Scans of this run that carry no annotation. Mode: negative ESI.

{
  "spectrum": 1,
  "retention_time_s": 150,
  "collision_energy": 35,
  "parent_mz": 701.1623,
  "msms": [[91.022, 0.453], [101.073, 0.323], [223.029, 1.000], [254.251, 0.441], [274.999, 0.413], [501.163, 0.535], [655.425, 0.941], [683.279, 0.434]]
}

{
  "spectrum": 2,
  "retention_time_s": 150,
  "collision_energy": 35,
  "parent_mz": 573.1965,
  "msms": [[112.985, 1.000], [441.193, 0.053]]
}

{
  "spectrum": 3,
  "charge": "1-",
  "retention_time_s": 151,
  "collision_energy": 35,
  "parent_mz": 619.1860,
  "msms": [[93.989, 0.061], [100.933, 0.909], [112.985, 0.072], [115.920, 0.409], [158.975, 1.000], [186.224, 0.066], [327.714, 0.068], [483.295, 0.092], [573.345, 0.080]]
}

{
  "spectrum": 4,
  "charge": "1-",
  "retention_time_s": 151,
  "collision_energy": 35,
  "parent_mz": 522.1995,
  "msms": [[85.071, 0.872], [95.950, 0.839], [107.032, 0.899], [187.023, 0.876], [192.078, 0.703], [353.019, 0.929], [403.690, 0.893], [430.840, 0.841], [505.889, 1.000]]
}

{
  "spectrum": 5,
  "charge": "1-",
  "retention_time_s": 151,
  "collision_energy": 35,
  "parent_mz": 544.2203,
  "msms": [[84.009, 0.364], [91.934, 0.079], [129.067, 0.069], [137.144, 0.079], [160.206, 0.075], [266.098, 0.077], [375.238, 0.127], [441.193, 0.362], [441.709, 0.073], [462.286, 0.106], [480.296, 0.706], [498.306, 1.000]]
}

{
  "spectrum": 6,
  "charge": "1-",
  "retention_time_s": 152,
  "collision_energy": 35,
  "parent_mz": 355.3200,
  "msms": [[77.985, 0.060], [98.125, 0.052], [132.961, 0.062], [164.936, 0.056], [270.169, 0.056], [355.320, 1.000]]
}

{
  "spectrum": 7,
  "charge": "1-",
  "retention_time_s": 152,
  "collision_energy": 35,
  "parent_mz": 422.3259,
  "msms": [[75.897, 0.280], [140.048, 0.306], [196.974, 0.334], [198.088, 0.353], [225.999, 0.389], [244.009, 1.000], [376.107, 0.668]]
}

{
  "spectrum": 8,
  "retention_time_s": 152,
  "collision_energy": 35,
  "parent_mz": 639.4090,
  "msms": [[96.108, 0.415], [167.023, 0.353], [189.209, 0.328], [265.198, 0.422], [297.290, 0.397], [311.203, 0.918], [315.714, 0.364], [327.198, 0.691], [432.393, 0.354], [617.475, 0.376], [639.407, 1.000]]
}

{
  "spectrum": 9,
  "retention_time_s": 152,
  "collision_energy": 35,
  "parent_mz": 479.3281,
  "msms": [[87.008, 0.288], [266.102, 0.248], [302.285, 0.220], [479.328, 1.000]]
}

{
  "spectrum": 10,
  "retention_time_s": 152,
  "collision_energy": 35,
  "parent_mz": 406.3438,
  "msms": [[80.965, 0.345], [101.984, 0.265], [260.192, 0.291], [332.268, 1.000]]
}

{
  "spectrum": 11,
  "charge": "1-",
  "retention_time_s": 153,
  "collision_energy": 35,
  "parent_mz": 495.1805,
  "msms": [[81.976, 0.212], [104.072, 0.211], [133.054, 0.180], [156.971, 0.204], [200.817, 0.194], [225.007, 0.335], [299.114, 0.214], [441.193, 1.000], [483.569, 0.216]]
}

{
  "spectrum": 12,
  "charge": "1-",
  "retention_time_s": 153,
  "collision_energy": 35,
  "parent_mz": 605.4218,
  "msms": [[100.933, 0.250], [112.985, 0.089], [142.098, 0.072], [158.974, 0.175], [242.098, 0.126], [279.232, 0.182], [291.195, 0.629], [307.172, 0.086], [325.183, 1.000], [393.192, 0.067], [421.030, 0.069], [605.423, 0.732]]
}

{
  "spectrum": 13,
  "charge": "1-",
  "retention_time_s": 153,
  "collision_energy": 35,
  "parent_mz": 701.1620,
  "msms": [[81.900, 0.710], [122.140, 0.713], [127.063, 0.627], [197.941, 0.601], [223.028, 1.000], [225.008, 0.577], [257.932, 0.708], [276.730, 0.608], [412.498, 0.645], [423.276, 0.564], [515.812, 0.517], [635.329, 0.637], [636.765, 0.547], [655.046, 0.807]]
}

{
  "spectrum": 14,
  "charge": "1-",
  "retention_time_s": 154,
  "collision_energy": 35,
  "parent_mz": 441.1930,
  "msms": [[67.239, 0.125], [68.172, 0.120], [74.828, 0.126], [81.343, 0.156], [150.120, 0.141], [173.402, 1.000], [173.412, 0.406], [241.479, 0.124], [326.591, 0.142], [441.193, 0.810]]
}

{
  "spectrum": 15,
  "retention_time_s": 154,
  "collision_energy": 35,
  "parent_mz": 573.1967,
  "msms": [[101.005, 0.130], [112.985, 1.000], [277.752, 0.134], [296.251, 0.132], [323.859, 0.152], [427.166, 0.152], [441.196, 0.219]]
}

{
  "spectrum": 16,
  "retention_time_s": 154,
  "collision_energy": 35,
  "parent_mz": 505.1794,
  "msms": [[225.185, 0.052], [441.193, 1.000], [459.204, 0.066], [505.180, 0.064]]
}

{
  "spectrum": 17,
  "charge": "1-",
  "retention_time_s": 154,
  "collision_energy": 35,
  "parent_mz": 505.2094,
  "msms": [[225.185, 0.069], [259.081, 0.042], [441.193, 1.000], [459.204, 0.054]]
}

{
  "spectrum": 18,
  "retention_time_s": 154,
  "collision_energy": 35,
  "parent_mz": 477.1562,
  "msms": [[96.960, 0.463], [104.095, 0.136], [106.956, 0.125], [116.948, 0.125], [151.844, 0.129], [188.153, 0.150], [223.867, 0.202], [426.048, 0.139], [477.156, 1.000]]
}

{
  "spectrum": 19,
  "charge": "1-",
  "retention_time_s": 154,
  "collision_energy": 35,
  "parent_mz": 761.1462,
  "msms": [[128.152, 0.391], [133.939, 0.429], [142.927, 0.491], [149.019, 0.508], [151.079, 0.528], [165.095, 0.507], [193.860, 0.508], [230.764, 0.525], [242.126, 0.556], [243.208, 0.525], [299.025, 1.000], [345.030, 0.562], [535.273, 0.696]]
}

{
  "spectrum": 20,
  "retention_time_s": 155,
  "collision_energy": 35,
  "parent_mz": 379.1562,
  "msms": [[116.928, 0.116], [142.148, 0.071], [146.960, 0.354], [164.201, 0.074], [165.124, 0.064], [174.955, 1.000], [190.777, 0.071], [203.918, 0.068], [235.003, 0.101], [242.942, 0.135], [252.195, 0.074], [340.955, 0.086], [379.157, 0.322]]
}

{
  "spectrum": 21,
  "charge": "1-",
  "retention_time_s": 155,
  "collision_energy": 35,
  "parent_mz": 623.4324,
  "msms": [[273.900, 0.114], [289.703, 0.121], [307.680, 0.116], [326.190, 0.525], [521.055, 0.106], [623.433, 1.000]]
}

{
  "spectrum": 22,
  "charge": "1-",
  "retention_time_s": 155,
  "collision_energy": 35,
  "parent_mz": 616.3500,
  "msms": [[112.985, 0.256], [368.024, 0.095], [375.238, 0.176], [376.239, 0.114], [463.286, 0.122], [480.296, 0.199], [481.298, 1.000], [501.484, 0.094], [571.347, 0.722]]
}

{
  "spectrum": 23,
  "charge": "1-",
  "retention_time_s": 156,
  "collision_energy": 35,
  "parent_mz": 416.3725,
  "msms": [[74.920, 0.204], [84.009, 1.000], [200.933, 0.201], [402.085, 0.216]]
}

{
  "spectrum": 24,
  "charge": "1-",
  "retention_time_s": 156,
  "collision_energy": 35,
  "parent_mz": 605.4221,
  "msms": [[100.933, 0.139], [112.985, 0.044], [115.920, 0.081], [158.975, 0.110], [242.097, 0.116], [267.713, 0.046], [279.232, 0.181], [291.195, 0.686], [305.286, 0.046], [307.172, 0.075], [325.183, 1.000], [374.914, 0.048], [400.316, 0.043], [605.423, 0.599]]
}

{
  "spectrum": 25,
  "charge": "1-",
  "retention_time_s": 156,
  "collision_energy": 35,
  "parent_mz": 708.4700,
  "msms": [[96.959, 0.029], [102.961, 0.015], [118.898, 0.013], [129.848, 0.014], [263.080, 0.012], [322.859, 0.012], [451.931, 0.012], [663.448, 0.047], [708.469, 1.000]]
}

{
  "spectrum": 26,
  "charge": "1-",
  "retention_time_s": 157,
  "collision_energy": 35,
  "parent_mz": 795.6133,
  "msms": [[89.945, 0.041], [122.151, 0.061], [143.125, 0.056], [143.999, 0.046], [198.962, 0.056], [233.133, 0.069], [252.241, 0.070], [261.854, 0.070], [352.999, 0.075], [419.351, 1.000], [514.110, 0.067]]
}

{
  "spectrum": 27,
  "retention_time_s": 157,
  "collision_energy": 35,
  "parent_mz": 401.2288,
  "msms": [[69.010, 0.371], [77.058, 0.345], [112.985, 1.000], [143.116, 0.355], [186.161, 0.358], [338.159, 0.355], [348.075, 0.398], [355.697, 0.408], [375.853, 0.456]]
}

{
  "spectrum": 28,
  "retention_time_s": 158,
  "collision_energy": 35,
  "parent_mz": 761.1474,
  "msms": [[87.729, 0.064], [96.417, 0.065], [109.682, 0.082], [122.173, 0.086], [123.365, 0.111], [135.550, 0.090], [152.497, 0.098], [164.010, 0.112], [173.400, 0.668], [173.410, 1.000], [208.761, 0.101], [223.613, 0.112], [254.248, 0.121]]
}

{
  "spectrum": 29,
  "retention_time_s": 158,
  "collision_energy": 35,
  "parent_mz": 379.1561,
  "msms": [[79.077, 0.081], [96.926, 0.100], [110.054, 0.090], [138.076, 0.091], [146.960, 0.293], [169.835, 0.092], [174.955, 1.000], [177.052, 0.076], [242.942, 0.302], [379.156, 0.197]]
}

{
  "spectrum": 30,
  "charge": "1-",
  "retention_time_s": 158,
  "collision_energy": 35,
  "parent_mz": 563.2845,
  "msms": [[79.939, 0.583], [82.038, 0.497], [100.933, 0.837], [112.985, 0.673], [123.916, 0.542], [158.975, 1.000], [281.232, 0.522], [283.802, 0.546], [353.912, 0.549]]
}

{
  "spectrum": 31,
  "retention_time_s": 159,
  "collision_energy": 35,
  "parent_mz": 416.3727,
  "msms": [[76.892, 0.395], [84.009, 1.000], [224.801, 0.420], [265.164, 0.444], [315.206, 0.445], [352.770, 0.416]]
}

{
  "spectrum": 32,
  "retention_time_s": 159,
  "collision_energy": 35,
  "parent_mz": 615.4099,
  "msms": [[115.920, 0.259], [121.116, 0.229], [148.072, 0.231], [177.879, 0.264], [196.104, 0.270], [241.199, 0.318], [285.188, 0.549], [311.204, 0.263], [329.214, 0.400], [376.797, 0.258], [406.801, 0.252], [435.928, 0.277], [559.516, 0.254], [615.405, 1.000]]
}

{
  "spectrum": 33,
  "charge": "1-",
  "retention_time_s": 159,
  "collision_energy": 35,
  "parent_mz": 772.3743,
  "msms": [[92.986, 0.171], [96.922, 0.201], [100.933, 1.000], [115.920, 0.422], [128.061, 0.248], [141.867, 0.278], [158.974, 0.633], [305.370, 0.323], [337.184, 0.398], [462.284, 0.626], [511.398, 0.476], [594.380, 0.646], [658.821, 0.380], [726.475, 0.740]]
}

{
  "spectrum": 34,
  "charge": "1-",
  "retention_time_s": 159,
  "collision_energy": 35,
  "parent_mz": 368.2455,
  "msms": [[148.015, 0.088], [156.998, 0.213], [179.019, 0.081], [181.034, 0.157], [183.050, 0.146], [199.044, 0.324], [224.076, 0.718], [226.019, 0.104], [238.055, 0.087], [251.998, 0.160], [268.066, 0.187], [296.097, 0.657], [324.092, 1.000], [353.864, 0.091]]
}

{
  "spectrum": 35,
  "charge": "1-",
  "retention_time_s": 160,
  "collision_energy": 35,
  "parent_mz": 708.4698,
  "msms": [[96.960, 0.042], [122.163, 0.014], [184.794, 0.010], [248.008, 0.012], [393.275, 0.011], [663.448, 0.046], [708.469, 1.000]]
}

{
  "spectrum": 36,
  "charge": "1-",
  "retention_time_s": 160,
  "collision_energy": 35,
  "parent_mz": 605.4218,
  "msms": [[100.933, 0.212], [112.985, 0.084], [115.920, 0.131], [158.975, 0.261], [182.905, 0.078], [219.820, 0.076], [263.239, 0.083], [274.903, 0.077], [279.231, 0.144], [290.276, 0.093], [291.195, 0.614], [325.183, 1.000], [551.940, 0.087], [605.424, 0.569]]
}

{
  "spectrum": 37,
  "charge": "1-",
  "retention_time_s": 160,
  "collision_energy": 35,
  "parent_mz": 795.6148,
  "msms": [[94.090, 0.046], [122.083, 0.091], [233.225, 0.070], [419.351, 1.000]]
}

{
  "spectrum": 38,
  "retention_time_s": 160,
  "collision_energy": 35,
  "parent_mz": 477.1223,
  "msms": [[96.960, 0.648], [129.949, 0.400], [223.867, 0.661], [393.393, 0.471], [405.169, 1.000], [406.238, 0.400], [415.665, 0.415], [441.145, 0.669]]
}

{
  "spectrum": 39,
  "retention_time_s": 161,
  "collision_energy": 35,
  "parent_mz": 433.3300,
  "msms": [[83.991, 0.205], [103.060, 0.210], [156.864, 0.226], [170.026, 0.217], [188.171, 0.221], [197.860, 0.265], [415.319, 0.257], [419.781, 0.230], [433.330, 1.000]]
}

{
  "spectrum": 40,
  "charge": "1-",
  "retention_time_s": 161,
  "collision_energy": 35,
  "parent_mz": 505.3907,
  "msms": [[96.959, 0.154], [99.043, 0.017], [142.152, 0.016], [422.367, 0.017], [441.193, 0.020], [445.116, 0.015], [473.055, 0.014], [505.391, 1.000]]
}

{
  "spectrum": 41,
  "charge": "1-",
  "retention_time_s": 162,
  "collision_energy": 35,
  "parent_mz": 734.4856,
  "msms": [[96.959, 0.047], [106.122, 0.028], [106.928, 0.029], [127.991, 0.036], [128.069, 0.033], [159.943, 0.040], [179.034, 0.038], [222.013, 0.044], [261.040, 0.052], [724.788, 0.051], [734.485, 1.000]]
}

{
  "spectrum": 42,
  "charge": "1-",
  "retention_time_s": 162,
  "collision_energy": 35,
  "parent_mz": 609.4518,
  "msms": [[79.034, 0.097], [112.976, 0.114], [279.232, 0.214], [295.226, 0.214], [311.202, 0.164], [313.218, 0.152], [329.215, 0.182], [417.717, 0.132], [552.304, 0.095], [609.452, 1.000]]
}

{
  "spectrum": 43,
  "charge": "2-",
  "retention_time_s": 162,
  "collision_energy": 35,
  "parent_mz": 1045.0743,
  "msms": [[162.546, 0.054], [173.405, 1.000], [241.002, 0.054], [316.413, 0.060], [477.710, 0.065], [486.464, 0.054], [493.462, 0.057], [714.831, 0.078], [889.515, 0.216], [890.017, 0.091], [1499.704, 0.067], [1540.567, 0.063]]
}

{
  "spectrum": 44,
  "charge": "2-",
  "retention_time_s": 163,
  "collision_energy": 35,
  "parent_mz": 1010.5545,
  "msms": [[173.408, 1.000], [252.539, 0.071], [297.977, 0.071], [330.157, 0.072], [543.100, 0.074], [611.960, 0.084], [693.336, 0.119], [854.491, 0.141], [854.992, 0.099], [962.723, 0.090], [965.029, 0.093], [965.541, 0.079], [1533.291, 0.081], [1673.742, 0.087]]
}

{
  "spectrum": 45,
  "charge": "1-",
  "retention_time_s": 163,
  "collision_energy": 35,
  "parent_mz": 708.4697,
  "msms": [[93.993, 0.045], [122.106, 0.055], [129.903, 0.055], [426.788, 0.057], [518.370, 0.050], [708.476, 1.000]]
}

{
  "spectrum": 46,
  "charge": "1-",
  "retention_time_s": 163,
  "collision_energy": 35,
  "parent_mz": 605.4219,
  "msms": [[100.933, 0.811], [115.920, 0.279], [158.975, 0.427], [214.055, 0.195], [228.165, 0.157], [228.287, 0.163], [291.195, 0.430], [325.183, 1.000], [513.677, 0.201], [557.577, 0.187], [605.424, 0.732]]
}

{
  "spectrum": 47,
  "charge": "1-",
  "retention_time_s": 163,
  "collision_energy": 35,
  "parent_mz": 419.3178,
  "msms": [[83.118, 0.179], [89.024, 1.000], [93.045, 0.212], [111.008, 0.203], [136.979, 0.179], [150.885, 0.186], [357.281, 0.575], [375.271, 0.396], [383.988, 0.209]]
}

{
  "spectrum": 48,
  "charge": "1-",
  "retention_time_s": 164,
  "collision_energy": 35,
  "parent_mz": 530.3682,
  "msms": [[168.981, 0.262], [175.039, 1.000], [245.254, 0.275], [298.811, 0.258], [325.129, 0.303], [391.398, 0.264], [407.081, 0.306]]
}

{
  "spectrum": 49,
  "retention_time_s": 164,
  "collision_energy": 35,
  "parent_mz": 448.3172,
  "msms": [[67.055, 0.571], [95.006, 0.503], [112.985, 1.000], [147.151, 0.680], [153.888, 0.578], [241.080, 0.629], [262.918, 0.540], [273.784, 0.525], [352.733, 0.586]]
}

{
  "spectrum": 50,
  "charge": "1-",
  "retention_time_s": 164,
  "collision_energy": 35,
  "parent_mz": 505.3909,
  "msms": [[96.959, 0.078], [103.072, 0.005], [177.894, 0.005], [257.753, 0.005], [418.845, 0.005], [491.109, 0.006], [505.391, 1.000]]
}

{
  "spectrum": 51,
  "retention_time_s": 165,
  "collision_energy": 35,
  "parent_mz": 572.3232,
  "msms": [[100.933, 0.980], [115.920, 0.435], [146.052, 0.107], [158.975, 1.000], [191.851, 0.103], [262.157, 0.097], [296.257, 0.096], [308.210, 0.106], [329.849, 0.117], [357.180, 0.104], [480.295, 0.157]]
}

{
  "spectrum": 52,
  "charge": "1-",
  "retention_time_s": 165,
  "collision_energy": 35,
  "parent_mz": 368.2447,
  "msms": [[156.998, 0.090], [181.034, 0.067], [181.136, 0.065], [183.049, 0.098], [199.044, 0.250], [224.076, 0.551], [266.014, 0.142], [268.065, 0.144], [273.959, 0.065], [296.097, 0.495], [324.092, 1.000], [325.219, 0.062]]
}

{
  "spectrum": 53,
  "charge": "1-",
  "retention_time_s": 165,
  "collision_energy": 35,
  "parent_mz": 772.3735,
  "msms": [[100.933, 0.694], [113.074, 0.261], [115.920, 0.517], [125.131, 0.220], [158.975, 1.000], [194.246, 0.307], [203.222, 0.301], [254.067, 0.306], [277.852, 0.370], [462.284, 0.958], [594.381, 0.965], [611.816, 0.348], [614.316, 0.332], [726.479, 0.821]]
}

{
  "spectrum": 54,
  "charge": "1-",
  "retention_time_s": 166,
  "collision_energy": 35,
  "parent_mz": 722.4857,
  "msms": [[179.014, 0.026], [182.149, 0.028], [470.436, 0.023], [542.587, 0.027], [544.063, 0.025], [677.464, 0.064], [722.485, 1.000]]
}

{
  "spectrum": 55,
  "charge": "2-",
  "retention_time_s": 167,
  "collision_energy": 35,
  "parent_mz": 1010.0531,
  "msms": [[173.399, 0.236], [173.409, 1.000], [188.063, 0.065], [225.315, 0.077], [502.476, 0.071], [547.643, 0.068], [551.270, 0.137], [618.677, 0.095], [693.332, 0.143], [824.481, 0.144], [854.493, 0.364], [854.993, 0.169], [876.510, 0.091], [1266.060, 0.081]]
}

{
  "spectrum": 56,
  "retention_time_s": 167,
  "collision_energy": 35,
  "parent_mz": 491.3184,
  "msms": [[96.960, 0.197], [100.933, 0.320], [115.920, 0.207], [122.163, 0.054], [146.868, 0.033], [158.975, 0.177], [192.213, 0.042], [231.789, 0.036], [331.266, 0.141], [335.049, 0.032], [345.271, 0.033], [388.381, 0.034], [445.351, 0.130], [491.319, 1.000]]
}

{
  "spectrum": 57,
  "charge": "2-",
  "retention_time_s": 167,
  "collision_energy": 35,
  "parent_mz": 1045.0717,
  "msms": [[173.405, 1.000], [250.811, 0.138], [295.249, 0.143], [342.958, 0.130], [454.323, 0.135], [663.634, 0.141], [806.899, 0.141], [826.134, 0.137], [859.493, 0.183], [889.519, 0.173], [1215.125, 0.179], [1321.698, 0.150], [1565.899, 0.165], [1705.048, 0.170]]
}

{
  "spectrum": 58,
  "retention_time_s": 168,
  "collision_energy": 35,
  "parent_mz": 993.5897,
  "msms": [[109.989, 0.122], [148.148, 0.133], [157.180, 0.146], [169.218, 0.150], [171.908, 0.145], [280.056, 0.202], [395.241, 1.000], [489.359, 0.214], [539.296, 0.217], [584.284, 0.193], [616.592, 0.216], [833.912, 0.247]]
}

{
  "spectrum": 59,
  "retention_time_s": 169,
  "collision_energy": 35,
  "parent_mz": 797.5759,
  "msms": [[96.959, 0.065], [115.968, 0.041], [122.126, 0.059], [205.200, 0.056], [221.122, 0.055], [269.964, 0.058], [296.342, 0.063], [315.134, 0.059], [368.253, 0.082], [465.302, 1.000], [593.390, 0.078], [609.382, 0.144], [751.558, 0.096]]
}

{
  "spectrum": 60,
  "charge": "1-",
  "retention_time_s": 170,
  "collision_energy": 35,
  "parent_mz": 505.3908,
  "msms": [[96.959, 0.083], [112.024, 0.022], [112.994, 0.027], [207.754, 0.024], [225.184, 0.034], [227.200, 0.058], [255.711, 0.022], [441.190, 0.042], [505.390, 1.000]]
}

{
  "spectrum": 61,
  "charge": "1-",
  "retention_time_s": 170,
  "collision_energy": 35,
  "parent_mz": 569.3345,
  "msms": [[73.085, 0.088], [85.046, 0.097], [122.115, 0.093], [224.805, 0.098], [245.078, 0.117], [301.022, 0.144], [391.232, 0.533], [392.235, 1.000], [456.813, 0.098], [480.296, 0.216], [524.331, 0.734], [548.112, 0.102]]
}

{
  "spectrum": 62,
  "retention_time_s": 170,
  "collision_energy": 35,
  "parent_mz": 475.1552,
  "msms": [[137.060, 0.136], [165.055, 1.000], [181.050, 0.079], [209.044, 0.260], [475.155, 0.245]]
}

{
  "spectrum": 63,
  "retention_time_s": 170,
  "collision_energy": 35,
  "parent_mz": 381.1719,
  "msms": [[80.074, 0.073], [80.952, 0.071], [98.858, 0.083], [99.925, 0.222], [100.933, 0.090], [108.079, 0.079], [116.928, 0.539], [176.959, 0.099], [224.789, 0.082], [244.886, 0.101], [273.002, 0.079], [337.792, 0.074], [369.172, 0.076], [381.172, 1.000]]
}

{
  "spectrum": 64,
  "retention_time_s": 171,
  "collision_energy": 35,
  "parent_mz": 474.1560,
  "msms": [[68.889, 0.146], [86.910, 0.151], [136.894, 0.162], [170.103, 0.159], [220.868, 0.243], [237.876, 0.156], [247.781, 0.165], [264.885, 0.174], [333.233, 0.159], [338.995, 0.150], [393.985, 0.197], [426.913, 0.162], [451.037, 0.203], [474.156, 1.000]]
}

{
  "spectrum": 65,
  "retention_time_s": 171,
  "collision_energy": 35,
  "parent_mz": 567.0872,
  "msms": [[178.916, 0.102], [192.915, 0.094], [222.974, 0.098], [251.714, 0.103], [282.993, 0.171], [299.025, 1.000], [301.003, 0.118], [310.861, 0.095], [385.915, 0.104], [476.330, 0.100], [522.161, 0.096]]
}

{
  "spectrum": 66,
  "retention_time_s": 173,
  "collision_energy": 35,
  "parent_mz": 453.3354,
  "msms": [[112.985, 0.361], [113.119, 0.018], [177.230, 0.020], [180.912, 0.041], [180.972, 0.058], [226.179, 0.019], [248.899, 0.086], [248.959, 0.102], [316.886, 0.078], [316.946, 0.028], [391.393, 0.174], [407.352, 0.021], [435.383, 0.123], [453.336, 1.000]]
}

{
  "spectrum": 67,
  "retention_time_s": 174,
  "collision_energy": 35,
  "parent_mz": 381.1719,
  "msms": [[84.938, 0.034], [99.925, 0.139], [100.933, 0.103], [115.920, 0.060], [116.928, 0.480], [176.900, 0.042], [229.155, 0.021], [244.887, 0.033], [337.182, 0.050], [381.172, 1.000]]
}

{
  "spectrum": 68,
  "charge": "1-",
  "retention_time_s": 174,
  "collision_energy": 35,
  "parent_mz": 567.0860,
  "msms": [[100.881, 0.137], [140.162, 0.129], [165.962, 0.130], [170.808, 0.109], [225.006, 0.137], [252.891, 0.122], [262.252, 0.127], [282.993, 0.270], [299.025, 1.000], [476.828, 0.121]]
}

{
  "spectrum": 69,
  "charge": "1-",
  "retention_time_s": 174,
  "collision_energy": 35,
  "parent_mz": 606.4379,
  "msms": [[147.908, 0.020], [148.104, 0.023], [158.975, 0.038], [163.076, 0.028], [169.884, 0.022], [260.255, 0.023], [330.181, 0.021], [350.237, 0.064], [365.951, 0.021], [366.231, 0.031], [427.658, 0.022], [472.127, 0.021], [606.441, 1.000]]
}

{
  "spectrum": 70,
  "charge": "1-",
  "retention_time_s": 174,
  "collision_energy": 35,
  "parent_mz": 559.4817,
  "msms": [[104.876, 0.048], [112.985, 0.243], [334.231, 0.060], [358.833, 0.060], [541.472, 0.184], [559.482, 1.000]]
}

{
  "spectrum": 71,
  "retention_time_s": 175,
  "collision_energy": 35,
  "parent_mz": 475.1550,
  "msms": [[143.876, 0.208], [165.055, 0.474], [221.865, 0.147], [297.116, 0.159], [305.143, 0.165], [356.105, 0.169], [381.062, 0.162], [391.011, 0.172], [411.051, 0.165], [420.988, 0.149], [475.156, 1.000]]
}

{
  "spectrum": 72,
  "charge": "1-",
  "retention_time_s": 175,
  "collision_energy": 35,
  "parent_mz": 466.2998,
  "msms": [[77.999, 0.313], [89.074, 0.335], [96.959, 1.000], [137.948, 0.299], [181.986, 0.305], [281.246, 0.348], [282.251, 0.625], [417.125, 0.329]]
}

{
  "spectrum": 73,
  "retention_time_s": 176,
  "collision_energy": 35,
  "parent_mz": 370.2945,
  "msms": [[85.058, 0.567], [163.963, 0.653], [202.911, 0.573], [226.072, 1.000], [303.270, 0.621]]
}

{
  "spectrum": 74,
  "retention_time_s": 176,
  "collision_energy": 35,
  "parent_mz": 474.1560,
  "msms": [[76.012, 0.252], [159.172, 0.224], [312.842, 0.255], [356.417, 0.260], [474.156, 1.000]]
}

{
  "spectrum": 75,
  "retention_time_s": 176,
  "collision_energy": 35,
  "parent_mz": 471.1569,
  "msms": [[139.006, 0.293], [183.196, 0.219], [413.309, 0.221], [425.124, 0.221], [471.157, 1.000]]
}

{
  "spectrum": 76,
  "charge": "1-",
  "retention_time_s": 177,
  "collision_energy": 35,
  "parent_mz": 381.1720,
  "msms": [[71.885, 0.035], [99.925, 0.153], [100.933, 0.126], [115.920, 0.078], [116.928, 0.404], [122.136, 0.034], [165.209, 0.031], [169.836, 0.030], [176.900, 0.102], [235.286, 0.033], [244.887, 0.059], [337.182, 0.043], [381.172, 1.000]]
}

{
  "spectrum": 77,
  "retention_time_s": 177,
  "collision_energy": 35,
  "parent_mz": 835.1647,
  "msms": [[97.119, 0.526], [202.246, 0.901], [221.951, 0.708], [225.005, 1.000], [293.227, 0.763], [356.121, 0.927], [507.780, 0.807], [713.681, 0.942]]
}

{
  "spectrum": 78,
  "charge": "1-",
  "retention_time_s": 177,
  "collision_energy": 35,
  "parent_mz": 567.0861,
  "msms": [[113.015, 0.241], [299.025, 1.000], [304.802, 0.285], [441.845, 0.275]]
}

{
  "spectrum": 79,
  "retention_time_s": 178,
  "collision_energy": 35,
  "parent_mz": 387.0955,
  "msms": [[69.908, 0.371], [94.078, 0.399], [165.040, 0.664], [188.812, 0.346], [253.250, 0.352], [260.872, 0.545], [279.982, 0.344], [284.811, 0.394], [340.755, 0.396], [341.195, 1.000], [352.689, 0.375]]
}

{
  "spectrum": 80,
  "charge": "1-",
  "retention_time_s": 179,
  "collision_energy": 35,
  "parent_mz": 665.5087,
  "msms": [[178.827, 0.048], [196.020, 0.052], [244.928, 0.057], [275.700, 0.054], [367.329, 0.051], [395.740, 0.065], [409.342, 0.153], [449.338, 0.111], [467.347, 0.104], [533.467, 0.087], [537.390, 0.075], [577.454, 0.094], [614.429, 0.055], [665.509, 1.000]]
}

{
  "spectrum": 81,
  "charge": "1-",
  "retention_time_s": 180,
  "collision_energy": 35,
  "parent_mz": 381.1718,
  "msms": [[92.861, 0.139], [99.925, 0.165], [100.933, 0.137], [104.036, 0.121], [106.928, 0.120], [116.928, 0.400], [118.987, 0.129], [155.013, 0.136], [176.899, 0.233], [230.081, 0.140], [231.867, 0.150], [244.887, 0.424], [329.290, 0.141], [381.172, 1.000]]
}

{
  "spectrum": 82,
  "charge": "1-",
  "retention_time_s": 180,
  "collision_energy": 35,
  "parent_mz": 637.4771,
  "msms": [[112.985, 0.219], [123.016, 0.152], [140.856, 0.136], [211.144, 0.364], [255.134, 0.173], [268.221, 0.155], [274.793, 0.154], [556.913, 0.171], [573.976, 0.159], [577.455, 0.242], [635.691, 0.185], [637.477, 1.000]]
}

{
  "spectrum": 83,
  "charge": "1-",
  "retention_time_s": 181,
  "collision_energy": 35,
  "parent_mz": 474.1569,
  "msms": [[149.940, 0.708], [166.042, 0.742], [221.866, 1.000], [254.918, 0.646], [385.141, 0.740], [433.277, 0.697]]
}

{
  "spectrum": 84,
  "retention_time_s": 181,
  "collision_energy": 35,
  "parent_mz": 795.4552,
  "msms": [[100.933, 0.453], [115.920, 0.473], [146.034, 0.192], [158.974, 1.000], [280.060, 0.242], [427.284, 0.253], [457.323, 0.224], [460.812, 0.230], [495.498, 0.229], [555.462, 0.231], [563.219, 0.246], [584.535, 0.210], [696.391, 0.269], [717.917, 0.258]]
}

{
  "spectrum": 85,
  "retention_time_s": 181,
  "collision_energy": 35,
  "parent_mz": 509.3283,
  "msms": [[79.957, 0.149], [104.868, 0.048], [129.112, 0.046], [145.972, 0.046], [163.076, 0.056], [169.105, 0.063], [239.860, 0.052], [351.716, 0.053], [384.798, 0.049], [419.352, 0.057], [483.327, 0.050], [509.329, 1.000]]
}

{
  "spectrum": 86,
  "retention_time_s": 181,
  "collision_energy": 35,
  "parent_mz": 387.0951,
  "msms": [[111.882, 0.783], [149.009, 1.000], [338.814, 0.810], [359.968, 0.812]]
}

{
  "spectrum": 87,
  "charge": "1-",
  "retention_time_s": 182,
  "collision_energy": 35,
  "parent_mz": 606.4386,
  "msms": [[100.933, 1.000], [220.161, 0.778], [287.224, 0.835], [348.427, 0.814], [364.034, 0.808], [426.956, 0.777]]
}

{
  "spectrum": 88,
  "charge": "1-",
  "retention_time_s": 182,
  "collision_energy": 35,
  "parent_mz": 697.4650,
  "msms": [[98.060, 0.147], [158.974, 0.241], [288.140, 0.157], [291.960, 0.177], [333.194, 0.183], [339.036, 0.149], [395.825, 0.184], [404.325, 0.301], [422.337, 0.376], [661.488, 1.000], [697.465, 0.822]]
}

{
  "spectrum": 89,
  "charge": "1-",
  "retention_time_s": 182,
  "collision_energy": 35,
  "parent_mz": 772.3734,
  "msms": [[100.933, 0.878], [115.920, 0.721], [158.869, 0.256], [158.975, 1.000], [268.037, 0.281], [278.944, 0.261], [286.748, 0.274], [358.123, 0.281], [377.656, 0.281], [401.736, 0.311], [462.283, 0.725], [594.379, 0.643], [708.385, 0.324], [726.478, 0.683]]
}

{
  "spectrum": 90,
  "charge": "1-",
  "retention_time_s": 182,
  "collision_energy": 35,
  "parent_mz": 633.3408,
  "msms": [[98.022, 0.742], [150.154, 0.813], [254.267, 0.977], [263.023, 0.781], [325.684, 0.799], [336.971, 1.000], [612.458, 0.990]]
}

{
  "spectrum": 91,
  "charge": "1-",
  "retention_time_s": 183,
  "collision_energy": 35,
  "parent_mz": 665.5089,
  "msms": [[111.944, 0.081], [119.144, 0.096], [174.074, 0.099], [290.038, 0.104], [300.161, 0.092], [409.343, 0.121], [449.338, 0.134], [467.346, 0.213], [533.466, 0.124], [582.825, 0.120], [597.394, 0.206], [665.508, 1.000]]
}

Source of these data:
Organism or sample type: Homo sapiens
Mass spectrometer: Obitrap ID-X Tribrid
Time: 219 days post-mortem
Method: HILIC, negative ESI, metabolomics
Material: tibial bone
Decomposition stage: Skeletonised
Clinical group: deceased body donor
Dataset: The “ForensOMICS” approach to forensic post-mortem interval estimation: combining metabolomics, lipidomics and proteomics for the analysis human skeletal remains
